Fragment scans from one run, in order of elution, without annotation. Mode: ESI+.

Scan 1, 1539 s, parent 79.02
mz 61.0109 intens 24, mz 62.0187 intens 8, mz 62.9901 intens 4, mz 63.9979 intens 100, mz 79.0212 intens 80

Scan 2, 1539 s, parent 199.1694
mz 53.0026 intens 11, mz 55.0546 intens 18, mz 69.0700 intens 100, mz 71.0492 intens 3, mz 83.0855 intens 4, mz 97.0076 intens 2, mz 111.1169 intens 31

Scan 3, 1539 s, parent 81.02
mz 63.0067 intens 24, mz 64.0145 intens 7, mz 64.9859 intens 4, mz 65.9937 intens 100, mz 81.0170 intens 83

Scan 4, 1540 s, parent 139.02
mz 56.9651 intens 45, mz 61.0109 intens 9, mz 61.0399 intens 7, mz 62.0187 intens 2, mz 62.9900 intens 3, mz 63.9979 intens 30, mz 79.0212 intens 100, mz 83.0491 intens 3

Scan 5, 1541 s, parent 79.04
mz 61.0109 intens 23, mz 62.0187 intens 7, mz 62.9901 intens 3, mz 63.9979 intens 100

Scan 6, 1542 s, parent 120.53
mz 56.9651 intens 5, mz 61.0109 intens 13, mz 62.0187 intens 3, mz 62.9902 intens 4, mz 63.9980 intens 52, mz 79.0212 intens 100, mz 80.0208 intens 2, mz 80.0246 intens 6, mz 86.0035 intens 2, mz 95.0089 intens 3

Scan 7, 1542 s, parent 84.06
mz 53.0026 intens 65, mz 55.0546 intens 5, mz 56.0499 intens 100, mz 59.0494 intens 2, mz 67.0544 intens 5, mz 69.0574 intens 2

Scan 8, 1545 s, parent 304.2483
mz 53.0026 intens 7, mz 55.0546 intens 17, mz 69.0700 intens 100, mz 71.0492 intens 4, mz 83.0855 intens 4, mz 91.0543 intens 4, mz 111.1169 intens 71

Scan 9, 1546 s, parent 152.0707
mz 53.0390 intens 17, mz 55.0182 intens 4, mz 56.9651 intens 13, mz 57.9351 intens 6, mz 65.0388 intens 35, mz 79.0542 intens 39, mz 81.0335 intens 11, mz 82.0651 intens 6, mz 89.0386 intens 6, mz 92.0495 intens 13, mz 93.0335 intens 3, mz 95.0492 intens 4, mz 97.0094 intens 2, mz 106.0652 intens 22, mz 107.0492 intens 82, mz 109.0285 intens 6, mz 110.0601 intens 100, mz 111.0441 intens 22, mz 115.9641 intens 13, mz 116.9720 intens 7, mz 123.0440 intens 5, mz 133.9746 intens 5, mz 134.0600 intens 19, mz 135.0441 intens 27, mz 148.9618 intens 3, mz 152.0707 intens 66

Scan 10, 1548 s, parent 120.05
mz 56.9651 intens 2, mz 61.0109 intens 14, mz 62.0187 intens 4, mz 62.9901 intens 3, mz 63.9979 intens 53, mz 79.0212 intens 100

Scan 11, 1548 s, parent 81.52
mz 63.0067 intens 22, mz 64.0145 intens 7, mz 64.9859 intens 3, mz 65.9937 intens 100

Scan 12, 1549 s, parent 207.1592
mz 53.0025 intens 7, mz 55.0546 intens 24, mz 57.0702 intens 62, mz 59.0494 intens 3, mz 73.0648 intens 2, mz 83.0855 intens 8, mz 89.0597 intens 100, mz 101.0962 intens 11, mz 107.0703 intens 6, mz 130.0866 intens 2, mz 133.0860 intens 6

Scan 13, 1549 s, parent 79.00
mz 61.0109 intens 24, mz 62.0187 intens 8, mz 62.9902 intens 4, mz 63.9979 intens 100

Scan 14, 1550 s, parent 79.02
mz 61.0109 intens 25, mz 62.0187 intens 8, mz 62.9902 intens 4, mz 63.9979 intens 100, mz 79.0212 intens 83

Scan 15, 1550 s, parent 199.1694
mz 53.0026 intens 11, mz 55.0546 intens 19, mz 57.0702 intens 2, mz 69.0700 intens 100, mz 83.0856 intens 4, mz 97.0077 intens 2, mz 111.1169 intens 32

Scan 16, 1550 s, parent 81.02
mz 63.0067 intens 25, mz 64.0145 intens 7, mz 64.9859 intens 4, mz 65.9937 intens 100, mz 81.0171 intens 83

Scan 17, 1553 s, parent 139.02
mz 56.9652 intens 53, mz 61.0110 intens 7, mz 61.0399 intens 12, mz 62.0187 intens 3, mz 62.9901 intens 3, mz 63.9980 intens 29, mz 79.0213 intens 100

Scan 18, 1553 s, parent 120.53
mz 56.9651 intens 5, mz 61.0109 intens 12, mz 62.0187 intens 4, mz 62.9901 intens 4, mz 63.9979 intens 54, mz 79.0212 intens 100, mz 80.0245 intens 5, mz 86.0035 intens 3, mz 95.0088 intens 4

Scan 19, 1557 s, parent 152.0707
mz 51.0233 intens 3, mz 53.0390 intens 17, mz 55.0182 intens 2, mz 56.9651 intens 9, mz 57.9352 intens 4, mz 65.0388 intens 31, mz 79.0543 intens 38, mz 80.0495 intens 3, mz 81.0336 intens 9, mz 82.0651 intens 5, mz 89.0387 intens 6, mz 92.0496 intens 12, mz 93.0336 intens 3, mz 93.0574 intens 3, mz 95.0492 intens 5, mz 97.0096 intens 3, mz 106.0652 intens 18, mz 107.0493 intens 76, mz 109.0286 intens 7, mz 110.0602 intens 100, mz 111.0442 intens 19, mz 115.9641 intens 10, mz 116.9719 intens 4, mz 123.0440 intens 3, mz 133.9747 intens 6, mz 134.0601 intens 12, mz 135.0441 intens 20, mz 152.0708 intens 63

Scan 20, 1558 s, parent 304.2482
mz 53.0026 intens 8, mz 55.0546 intens 16, mz 69.0700 intens 100, mz 83.0856 intens 3, mz 91.0542 intens 3, mz 111.1169 intens 77

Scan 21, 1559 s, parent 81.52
mz 63.0067 intens 24, mz 64.0145 intens 7, mz 64.9859 intens 4, mz 65.9937 intens 100

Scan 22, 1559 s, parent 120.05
mz 61.0109 intens 13, mz 62.0187 intens 3, mz 62.9902 intens 3, mz 63.9980 intens 46, mz 79.0212 intens 100

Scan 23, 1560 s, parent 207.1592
mz 53.0026 intens 8, mz 55.0546 intens 25, mz 57.0702 intens 60, mz 59.0494 intens 2, mz 73.0647 intens 2, mz 83.0855 intens 8, mz 89.0598 intens 100, mz 101.0962 intens 17, mz 107.0703 intens 7, mz 130.0864 intens 2, mz 133.0859 intens 6

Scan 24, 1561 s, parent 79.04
mz 61.0109 intens 23, mz 62.0187 intens 7, mz 62.9902 intens 4, mz 63.9979 intens 100

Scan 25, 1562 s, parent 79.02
mz 61.0109 intens 22, mz 62.0187 intens 7, mz 62.9901 intens 3, mz 63.9979 intens 100, mz 79.0212 intens 78

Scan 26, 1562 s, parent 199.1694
mz 53.0026 intens 11, mz 55.0546 intens 20, mz 69.0700 intens 100, mz 71.0492 intens 2, mz 83.0855 intens 3, mz 111.1169 intens 30

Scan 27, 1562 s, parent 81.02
mz 63.0066 intens 24, mz 64.0145 intens 8, mz 64.9859 intens 4, mz 65.9937 intens 100, mz 81.0170 intens 81

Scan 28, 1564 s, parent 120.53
mz 56.9651 intens 5, mz 61.0109 intens 13, mz 62.0187 intens 3, mz 62.9901 intens 4, mz 63.9979 intens 51, mz 79.0212 intens 100, mz 80.0207 intens 2, mz 80.0245 intens 5, mz 86.0035 intens 3, mz 95.0089 intens 3

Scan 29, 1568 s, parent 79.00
mz 61.0109 intens 23, mz 62.0187 intens 8, mz 62.9902 intens 4, mz 63.9979 intens 100

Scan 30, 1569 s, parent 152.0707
mz 53.0390 intens 16, mz 56.9651 intens 10, mz 57.9350 intens 4, mz 65.0388 intens 33, mz 69.0699 intens 3, mz 79.0543 intens 32, mz 81.0336 intens 9, mz 82.0651 intens 5, mz 89.0386 intens 4, mz 92.0495 intens 13, mz 93.0335 intens 3, mz 95.0490 intens 4, mz 97.0095 intens 3, mz 106.0652 intens 18, mz 107.0492 intens 71, mz 109.0285 intens 5, mz 109.0523 intens 2, mz 110.0601 intens 100, mz 111.0441 intens 20, mz 115.9642 intens 10, mz 116.9719 intens 4, mz 123.0440 intens 5, mz 133.9748 intens 5, mz 134.0600 intens 14, mz 135.0441 intens 21, mz 148.9619 intens 2, mz 152.0707 intens 57

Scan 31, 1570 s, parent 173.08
mz 55.9347 intens 10, mz 56.9651 intens 5, mz 64.9803 intens 4, mz 67.0544 intens 11, mz 68.1016 intens 4, mz 72.9370 intens 4, mz 86.0966 intens 4, mz 90.9032 intens 6, mz 109.1015 intens 4, mz 125.9611 intens 6, mz 173.0786 intens 100

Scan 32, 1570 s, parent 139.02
mz 56.9651 intens 52, mz 61.0109 intens 9, mz 61.0399 intens 10, mz 62.9901 intens 3, mz 63.9979 intens 30, mz 79.0212 intens 100, mz 83.0491 intens 3

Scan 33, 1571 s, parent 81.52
mz 63.0067 intens 24, mz 64.0145 intens 7, mz 64.9859 intens 4, mz 65.9937 intens 100

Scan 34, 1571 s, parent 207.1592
mz 53.0026 intens 6, mz 55.0546 intens 25, mz 57.0702 intens 58, mz 59.0494 intens 2, mz 73.0649 intens 2, mz 83.0855 intens 7, mz 89.0597 intens 100, mz 101.0961 intens 13, mz 107.0704 intens 9, mz 130.0865 intens 4, mz 133.0860 intens 8

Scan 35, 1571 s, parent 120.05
mz 56.9651 intens 2, mz 61.0109 intens 13, mz 62.0187 intens 4, mz 62.9901 intens 3, mz 63.9979 intens 47, mz 79.0212 intens 100

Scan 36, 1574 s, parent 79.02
mz 61.0109 intens 23, mz 62.0187 intens 7, mz 62.9902 intens 4, mz 63.9979 intens 100, mz 79.0212 intens 78

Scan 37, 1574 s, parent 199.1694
mz 53.0026 intens 13, mz 55.0546 intens 19, mz 57.0702 intens 3, mz 69.0700 intens 100, mz 71.0493 intens 3, mz 83.0856 intens 4, mz 97.0078 intens 2, mz 111.1169 intens 30

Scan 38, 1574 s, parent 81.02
mz 63.0067 intens 24, mz 64.0145 intens 9, mz 64.9859 intens 4, mz 65.9937 intens 100, mz 81.0171 intens 82

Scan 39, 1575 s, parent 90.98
mz 53.0025 intens 4, mz 56.9651 intens 30, mz 63.0232 intens 3, mz 65.0388 intens 100

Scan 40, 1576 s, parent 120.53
mz 56.9652 intens 5, mz 61.0109 intens 13, mz 62.0188 intens 4, mz 62.9902 intens 4, mz 63.9980 intens 56, mz 79.0213 intens 100, mz 80.0208 intens 2, mz 80.0246 intens 6, mz 86.0036 intens 2, mz 95.0089 intens 3

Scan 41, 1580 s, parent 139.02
mz 56.9651 intens 47, mz 61.0109 intens 7, mz 61.0399 intens 10, mz 62.9902 intens 3, mz 63.9980 intens 28, mz 79.0212 intens 100, mz 83.0491 intens 4

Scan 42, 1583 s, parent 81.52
mz 63.0067 intens 27, mz 64.0145 intens 8, mz 64.9859 intens 4, mz 65.9937 intens 100

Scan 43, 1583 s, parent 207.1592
mz 53.0026 intens 9, mz 55.0546 intens 30, mz 57.0702 intens 67, mz 73.0649 intens 3, mz 83.0857 intens 7, mz 89.0597 intens 100, mz 101.0961 intens 16, mz 107.0704 intens 8, mz 109.0288 intens 2, mz 130.0864 intens 6, mz 133.0861 intens 6, mz 151.0967 intens 5

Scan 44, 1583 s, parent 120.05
mz 56.9651 intens 3, mz 61.0109 intens 13, mz 62.0187 intens 4, mz 62.9902 intens 3, mz 63.9980 intens 50, mz 79.0212 intens 100, mz 95.0089 intens 2

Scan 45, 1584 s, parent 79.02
mz 61.0109 intens 24, mz 62.0187 intens 8, mz 62.9901 intens 4, mz 63.9979 intens 100, mz 79.0212 intens 80

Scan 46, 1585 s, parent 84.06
mz 53.0026 intens 57, mz 53.9978 intens 4, mz 55.0546 intens 4, mz 56.0499 intens 100, mz 67.0543 intens 2

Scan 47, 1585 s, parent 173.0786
mz 55.9347 intens 9, mz 56.9652 intens 7, mz 67.0543 intens 8, mz 79.0817 intens 6, mz 86.0964 intens 12, mz 98.9843 intens 11, mz 109.1015 intens 6, mz 131.9003 intens 5, mz 145.1345 intens 5, mz 173.0786 intens 100

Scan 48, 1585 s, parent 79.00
mz 61.0109 intens 23, mz 62.0187 intens 7, mz 62.9902 intens 4, mz 63.9980 intens 100

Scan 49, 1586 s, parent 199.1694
mz 53.0026 intens 11, mz 55.0546 intens 17, mz 57.0702 intens 3, mz 67.0544 intens 2, mz 69.0700 intens 100, mz 71.0493 intens 2, mz 83.0855 intens 4, mz 97.0077 intens 2, mz 111.1169 intens 32

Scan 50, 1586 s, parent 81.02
mz 63.0067 intens 25, mz 64.0145 intens 8, mz 64.9859 intens 3, mz 65.9937 intens 100, mz 81.0170 intens 83

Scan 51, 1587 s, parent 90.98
mz 55.0546 intens 3, mz 56.9651 intens 36, mz 63.0231 intens 2, mz 65.0388 intens 100

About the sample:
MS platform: Q Exactive
This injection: run type: standard; material: metabolite standard mixture 3 (sugars, organic acids, phosphates, nucleotides); method: MS/MS fragmentation, positive mode
Dataset: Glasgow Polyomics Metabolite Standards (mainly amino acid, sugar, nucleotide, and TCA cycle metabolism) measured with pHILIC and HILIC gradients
